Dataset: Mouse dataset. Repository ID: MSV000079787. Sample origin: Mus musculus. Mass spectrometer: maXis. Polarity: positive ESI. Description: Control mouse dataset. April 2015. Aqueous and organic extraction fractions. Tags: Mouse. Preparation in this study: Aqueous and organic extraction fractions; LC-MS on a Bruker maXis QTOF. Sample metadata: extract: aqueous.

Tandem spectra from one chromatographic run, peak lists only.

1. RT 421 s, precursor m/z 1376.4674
Medium: m/z 329.145
Strong: m/z 101.074, 110.071, 114.056, 129.102, 159.089, 187.105, 240.105, 242.147, 244.096, 246.109, 470.218, 478.254, 488.199, 528.244, 553.271, 682.306, 722.375, 1244.610, 1309.820, 1337.064
Very strong: m/z 357.141

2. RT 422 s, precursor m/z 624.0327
Weak: m/z 558.015
Medium: m/z 540.005
Very strong: m/z 622.029

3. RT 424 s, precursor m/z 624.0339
Weak: m/z 393.968
Medium: m/z 477.988, 540.005
Very strong: m/z 622.028

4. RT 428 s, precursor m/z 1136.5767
Strong: m/z 110.072, 120.080, 136.075, 159.091, 160.094, 169.094, 174.061, 201.123, 211.143, 213.084, 230.079, 231.118, 244.130, 369.218, 383.255, 430.197, 456.202, 457.213, 799.459, 1031.346
Very strong: m/z 129.102, 217.118

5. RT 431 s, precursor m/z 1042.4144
Strong: m/z 110.071, 132.080, 157.132, 173.131, 183.112, 184.069, 201.123, 213.081, 215.142, 227.104, 229.115, 233.135, 286.107, 328.105, 391.199, 590.279, 871.953, 1022.518
Very strong: m/z 120.079, 129.102, 136.075, 159.092

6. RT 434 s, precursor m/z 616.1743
Weak: m/z 208.969, 291.204, 408.763, 409.673, 438.255, 495.281, 503.255, 515.164, 525.305, 540.023, 571.851
Medium: m/z 175.085, 484.251, 498.150, 502.261, 520.261, 521.276, 557.226, 614.187
Strong: m/z 557.163, 558.167
Very strong: m/z 616.173

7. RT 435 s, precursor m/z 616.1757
Weak: m/z 129.102, 148.003, 484.246, 498.150, 498.213, 499.143, 502.256, 520.267, 538.269, 543.145, 555.159, 559.167, 598.157
Medium: m/z 558.164, 614.180
Strong: m/z 557.161
Very strong: m/z 616.174

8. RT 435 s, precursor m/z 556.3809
Medium: m/z 135.120, 172.075, 184.067, 211.202, 212.102, 212.212, 213.092, 227.114, 238.087, 272.134, 273.132, 335.224, 346.129, 358.181, 363.121, 494.378, 539.347, 554.226
Strong: m/z 175.116, 255.111, 268.225
Very strong: m/z 556.377

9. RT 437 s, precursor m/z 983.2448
Strong: m/z 110.068, 120.080, 132.079, 170.061, 187.070, 199.074, 199.184, 201.124, 204.081, 228.134, 233.127, 242.110, 299.138, 341.182, 616.172, 673.219, 749.696, 781.170
Very strong: m/z 129.099, 136.079, 138.054, 159.092

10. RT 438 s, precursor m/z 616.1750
Weak: m/z 484.253, 498.143, 499.155, 520.270, 555.167, 559.170, 614.178
Medium: m/z 558.163
Strong: m/z 557.162
Very strong: m/z 616.174

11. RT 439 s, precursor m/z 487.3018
Medium: m/z 151.084, 178.095, 199.189, 230.139, 288.874, 312.872, 313.231, 324.858, 327.126, 334.976, 346.086, 366.030, 391.077, 394.102, 424.012, 427.185, 461.317, 471.315
Strong: m/z 162.111, 444.314, 487.303
Very strong: m/z 443.310

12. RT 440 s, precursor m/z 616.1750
Weak: m/z 498.150, 499.149, 544.153, 555.168, 559.174
Medium: m/z 558.165, 614.178
Strong: m/z 557.163
Very strong: m/z 616.175

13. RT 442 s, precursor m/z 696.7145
Medium: m/z 143.083, 227.178, 314.146, 355.231, 356.213, 415.219, 484.273, 647.333, 673.374
Strong: m/z 175.118, 197.128, 215.141, 243.135, 265.114, 317.193, 431.233, 489.260, 560.287
Very strong: m/z 242.151, 488.256, 559.294, 672.376

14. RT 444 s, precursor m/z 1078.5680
Medium: m/z 197.042, 201.121, 215.138, 471.307, 739.930
Strong: m/z 120.083, 129.104, 130.062, 136.076, 137.077, 138.054, 204.087, 223.104, 401.212, 484.249, 583.319, 583.386, 673.223, 900.500, 1012.516
Very strong: m/z 159.092, 470.308

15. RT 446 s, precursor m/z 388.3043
Medium: m/z 113.009, 145.051, 147.119, 154.941, 199.951, 209.185, 224.942, 231.100, 241.161, 278.955, 293.930, 298.079, 311.221, 312.232, 312.365, 313.196, 317.082, 337.077, 341.156, 367.236, 370.132
Very strong: m/z 388.303

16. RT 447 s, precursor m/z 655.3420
Medium: m/z 120.078, 129.100, 136.077, 167.082, 187.143, 199.029, 348.178, 373.133, 412.296, 480.313, 481.313, 557.167, 593.311, 614.161, 617.178, 618.173, 653.326, 655.348
Strong: m/z 478.300, 616.170
Very strong: m/z 477.296, 479.312

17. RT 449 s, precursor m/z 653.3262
Weak: m/z 129.103, 149.092, 254.148
Medium: m/z 157.138, 165.099, 215.147, 296.155, 325.196, 343.152, 362.177, 380.170, 428.251, 479.308, 479.358, 495.307, 496.305, 529.270, 616.175, 639.359
Strong: m/z 478.299, 653.328
Very strong: m/z 477.298

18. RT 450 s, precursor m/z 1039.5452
Medium: m/z 197.044, 229.113, 256.132, 280.163, 671.346
Strong: m/z 110.071, 136.074, 168.065, 186.082, 201.122, 217.132, 233.122, 245.076, 366.136, 424.360
Very strong: m/z 120.080, 129.102, 138.053, 159.093, 204.086, 290.086, 423.362

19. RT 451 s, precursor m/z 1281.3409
Medium: m/z 136.072, 157.058, 168.069, 191.117, 229.118, 330.179, 414.199, 549.322, 626.349, 687.369, 889.452, 1211.699
Strong: m/z 138.053, 204.084, 211.146, 324.227, 366.142, 430.274, 600.236, 1175.557, 1176.581
Very strong: m/z 429.269

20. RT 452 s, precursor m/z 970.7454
Strong: m/z 110.071, 129.102, 132.079, 136.075, 159.090, 173.130, 183.151, 185.055, 185.128, 185.163, 186.081, 201.122, 204.087, 217.134, 229.126, 263.096, 290.087, 366.137, 390.198, 537.275
Very strong: m/z 120.080, 138.055

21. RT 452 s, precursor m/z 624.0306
Medium: m/z 477.987, 540.003
Very strong: m/z 622.028

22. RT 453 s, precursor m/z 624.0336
Weak: m/z 558.016
Medium: m/z 477.988, 540.005
Very strong: m/z 622.028

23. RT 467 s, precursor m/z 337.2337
Medium: m/z 109.096, 112.999, 136.919, 146.017, 156.076, 162.917, 179.042, 188.090, 212.998, 214.054, 217.979, 221.911, 227.943, 235.074, 235.892, 257.174, 271.205, 272.932, 295.199, 316.969, 331.217
Very strong: m/z 337.230

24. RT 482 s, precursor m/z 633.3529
Medium: m/z 95.090, 105.070, 144.100, 145.061, 159.097, 166.074, 213.155, 249.138, 255.047, 265.270, 348.220, 372.207, 397.757, 410.218, 434.004, 471.198, 558.278, 594.691, 595.988, 606.823
Strong: m/z 536.231
Very strong: m/z 633.353

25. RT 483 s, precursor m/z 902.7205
Strong: m/z 120.079, 130.067, 136.075, 138.051, 143.116, 184.070, 201.117, 204.090, 205.095, 217.140, 231.120, 343.168, 498.299, 610.355, 611.345, 638.324, 702.331, 788.054, 856.772
Very strong: m/z 129.102, 159.090, 318.177

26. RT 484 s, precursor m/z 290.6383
Medium: m/z 104.104, 110.974, 111.987, 153.019, 157.035, 166.027, 166.063, 172.950, 174.943, 185.079, 192.953, 216.983, 218.065, 237.000, 286.158
Strong: m/z 136.929, 162.944, 180.956, 198.966, 240.102
Very strong: m/z 125.000, 184.073

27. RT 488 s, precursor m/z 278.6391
Medium: m/z 105.078, 118.919, 154.939, 163.010, 163.952, 166.061, 172.956, 181.026, 185.075, 198.964, 208.004, 210.962, 211.051, 216.980
Strong: m/z 104.107, 112.990, 124.999, 136.931, 162.947, 180.956, 192.956
Very strong: m/z 184.072

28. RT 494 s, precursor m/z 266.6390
Medium: m/z 125.001, 131.000, 135.923, 154.943, 163.952, 166.062, 172.952, 181.969, 192.958, 198.969, 216.979, 228.977, 240.100, 258.039
Strong: m/z 104.107, 112.990, 118.919, 162.948, 180.956, 210.967
Very strong: m/z 136.932, 184.073

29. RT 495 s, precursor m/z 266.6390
Medium: m/z 98.981, 107.083, 139.029, 158.038, 163.954, 166.062, 172.951, 185.080, 207.998, 228.979
Strong: m/z 118.921, 125.000, 154.941, 180.957, 192.956, 198.967, 210.969
Very strong: m/z 104.106, 112.991, 136.931, 162.945, 184.073

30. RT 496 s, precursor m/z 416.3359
Medium: m/z 97.100, 129.071, 135.118, 144.102, 145.050, 145.100, 149.127, 171.171, 174.951, 175.143, 184.062, 189.165, 203.178, 212.044, 229.196, 232.931, 254.195, 256.211, 313.206, 339.253, 414.372
Very strong: m/z 416.335

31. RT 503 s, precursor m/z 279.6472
Medium: m/z 98.983, 104.106, 110.975, 135.923, 139.030, 154.942, 172.951, 180.958, 181.026, 185.077, 192.957, 198.967, 239.094, 240.033
Strong: m/z 112.991, 118.921, 136.931, 162.946, 166.063, 240.100
Very strong: m/z 124.999, 184.073

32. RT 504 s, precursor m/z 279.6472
Medium: m/z 97.966, 98.984, 104.106, 110.976, 112.992, 118.920, 135.924, 139.031, 154.941, 163.953, 181.025, 185.079, 192.957, 198.967, 241.103
Strong: m/z 136.931, 162.946, 166.063, 180.956, 240.098
Very strong: m/z 125.000, 184.073

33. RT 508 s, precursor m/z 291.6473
Medium: m/z 98.983, 105.002, 112.992, 118.921, 123.009, 135.922, 137.021, 154.943, 192.958, 193.054, 216.975, 223.062
Strong: m/z 104.107, 136.930, 162.946, 166.063, 180.958, 181.025, 198.968, 240.100
Very strong: m/z 124.999, 184.073

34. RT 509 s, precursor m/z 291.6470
Medium: m/z 98.984, 105.112, 112.988, 136.930, 154.942, 156.978, 164.980, 166.062, 181.026, 185.077, 193.051, 194.987, 198.964, 216.978, 284.014
Strong: m/z 104.105, 118.924, 124.998, 162.947, 180.956, 240.099
Very strong: m/z 184.074

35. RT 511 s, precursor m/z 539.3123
Weak: m/z 319.195, 455.186, 503.330, 509.774
Medium: m/z 146.981, 184.073, 337.205, 337.273, 473.198, 484.251, 502.327, 539.311
Strong: m/z 104.107
Very strong: m/z 483.247

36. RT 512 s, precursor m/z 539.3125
Weak: m/z 240.100, 319.194
Medium: m/z 146.981, 184.073, 337.203, 337.273, 473.195, 484.250, 502.328, 539.310
Strong: m/z 104.106
Very strong: m/z 483.247

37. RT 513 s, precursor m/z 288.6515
Medium: m/z 162.945, 166.064, 170.914, 188.924, 210.968, 214.938, 225.993, 228.977, 239.998
Strong: m/z 104.106, 124.999, 154.941, 192.959, 196.929, 199.936, 237.991, 240.098, 256.003, 258.005, 259.006
Very strong: m/z 136.930, 184.073

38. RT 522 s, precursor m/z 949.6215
Weak: m/z 478.328, 498.345
Medium: m/z 104.107, 184.074
Strong: m/z 497.343
Very strong: m/z 496.341

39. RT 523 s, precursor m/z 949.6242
Weak: m/z 498.345
Medium: m/z 104.107, 184.074, 478.328
Strong: m/z 497.343
Very strong: m/z 496.342

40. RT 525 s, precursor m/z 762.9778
Weak: m/z 240.102, 478.262, 555.181
Medium: m/z 184.073, 313.274, 459.248, 478.328, 479.332, 485.776, 486.279, 496.339, 516.315, 518.320
Strong: m/z 515.313, 515.814, 762.978
Very strong: m/z 104.107

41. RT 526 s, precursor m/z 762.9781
Weak: m/z 240.101, 478.262, 510.356, 555.179
Medium: m/z 105.111, 313.274, 459.248, 478.329, 479.331, 485.776, 486.279, 496.340, 497.344, 515.815, 516.316, 518.320
Strong: m/z 184.074, 515.312, 762.980
Very strong: m/z 104.107

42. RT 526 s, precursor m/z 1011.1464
Weak: m/z 184.073, 763.982, 926.519
Medium: m/z 460.250, 496.338, 510.354, 515.313, 515.815, 519.324, 762.980, 763.480, 1011.146
Strong: m/z 459.249
Very strong: m/z 104.107, 518.321

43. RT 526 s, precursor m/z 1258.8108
Medium: m/z 184.073, 459.248, 478.330, 497.342, 510.354, 515.312, 515.818, 519.324, 763.481, 763.982, 1012.151, 1012.651, 1013.651, 1014.655, 1258.812
Strong: m/z 496.338, 518.320, 762.978, 1010.647, 1011.649
Very strong: m/z 104.107, 1011.146

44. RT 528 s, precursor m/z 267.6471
Medium: m/z 125.000, 130.026, 131.002, 135.921, 163.018, 166.062, 172.952, 181.964, 185.078, 198.968, 210.968, 228.979, 244.034
Strong: m/z 104.106, 112.991, 118.920, 154.941, 162.946, 180.957, 192.955
Very strong: m/z 136.931, 184.073

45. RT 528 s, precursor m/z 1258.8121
Medium: m/z 105.110, 184.074, 459.249, 497.341, 510.352, 515.312, 515.816, 762.982, 763.479, 763.982, 1012.155, 1014.653, 1015.675, 1258.822
Strong: m/z 496.338, 519.319, 1010.641, 1011.149, 1011.648, 1013.649
Very strong: m/z 104.107, 518.321

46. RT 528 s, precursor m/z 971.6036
Weak: m/z 461.248
Medium: m/z 104.107, 184.073, 460.248, 478.328, 497.341, 520.323
Strong: m/z 459.246, 519.322
Very strong: m/z 496.339, 518.320

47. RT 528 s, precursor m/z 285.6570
Medium: m/z 98.984, 125.000, 135.924, 154.941, 166.065, 172.951, 185.077, 192.956, 198.968, 210.971, 222.018, 228.979, 236.983, 240.029, 268.298
Strong: m/z 104.106, 112.991, 118.920, 136.931, 162.946, 180.958
Very strong: m/z 184.073

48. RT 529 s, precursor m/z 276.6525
Medium: m/z 95.083, 130.999, 139.032, 154.942, 163.013, 163.954, 166.063, 192.959, 198.968, 199.932, 199.977, 240.030
Strong: m/z 104.107, 112.991, 118.920, 125.001, 136.932, 162.945, 180.959, 210.968, 216.975
Very strong: m/z 184.074

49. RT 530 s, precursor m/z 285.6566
Medium: m/z 112.990, 118.920, 125.000, 131.000, 135.923, 154.943, 163.018, 172.953, 180.957, 198.970, 208.005, 210.967, 236.982, 240.030, 240.098, 244.021, 268.299
Strong: m/z 104.106, 136.931, 162.947, 192.958
Very strong: m/z 184.073

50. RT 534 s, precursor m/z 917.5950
Weak: m/z 216.063, 265.252, 482.359
Medium: m/z 266.284, 284.294, 308.294, 340.291, 419.255, 420.284, 439.300, 463.300, 482.315
Strong: m/z 462.296, 481.312
Very strong: m/z 339.289, 438.297, 480.308

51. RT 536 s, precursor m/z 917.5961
Weak: m/z 216.064
Medium: m/z 266.284, 284.295, 308.294, 340.292, 419.255, 420.285, 439.300, 463.302, 481.312, 482.314
Strong: m/z 438.296, 462.297
Very strong: m/z 339.290, 480.307

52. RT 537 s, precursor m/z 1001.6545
Weak: m/z 504.344
Medium: m/z 104.106, 184.074, 523.358
Very strong: m/z 522.355

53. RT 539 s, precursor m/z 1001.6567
Weak: m/z 504.343, 524.359
Medium: m/z 104.107, 184.074, 480.344
Strong: m/z 523.358
Very strong: m/z 522.355

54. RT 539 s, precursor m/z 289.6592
Medium: m/z 102.088, 112.991, 118.924, 136.931, 162.946, 170.914, 180.907, 185.077, 199.938, 206.926, 213.941, 214.937, 223.995, 252.952
Strong: m/z 104.108, 124.999, 131.002, 196.930, 237.992, 240.100
Very strong: m/z 184.073, 256.003

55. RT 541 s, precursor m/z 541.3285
Weak: m/z 475.210, 541.329
Medium: m/z 146.982, 184.073, 339.289, 486.266, 504.345
Strong: m/z 104.107
Very strong: m/z 485.263

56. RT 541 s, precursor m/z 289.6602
Medium: m/z 91.056, 98.975, 181.028, 198.085, 206.925, 214.941, 240.028, 240.102, 270.973, 271.006
Strong: m/z 104.107, 112.990, 125.000, 136.931, 162.946, 180.960, 199.938, 210.967, 237.991, 252.958, 256.002
Very strong: m/z 184.074

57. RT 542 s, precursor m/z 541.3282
Medium: m/z 146.982, 184.074, 339.290, 475.212, 486.265, 504.342
Strong: m/z 104.107
Very strong: m/z 485.263

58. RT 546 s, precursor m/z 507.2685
Medium: m/z 104.107, 124.999, 327.288, 492.344
Very strong: m/z 184.073

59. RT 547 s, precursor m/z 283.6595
Medium: m/z 112.992, 130.035, 130.999, 135.922, 154.944, 156.935, 156.971, 162.947, 172.953, 176.981, 198.966, 210.965, 213.005, 228.978, 232.980, 246.988, 281.295
Strong: m/z 104.106, 118.920, 184.075, 192.956
Very strong: m/z 136.931

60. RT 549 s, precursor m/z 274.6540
Medium: m/z 104.109, 112.990, 125.000, 131.002, 138.926, 172.950, 180.960, 182.971, 184.072, 192.961, 193.967, 194.948, 194.973, 198.968, 240.026, 244.025, 254.997, 264.059
Strong: m/z 118.919, 154.941, 162.947
Very strong: m/z 136.931
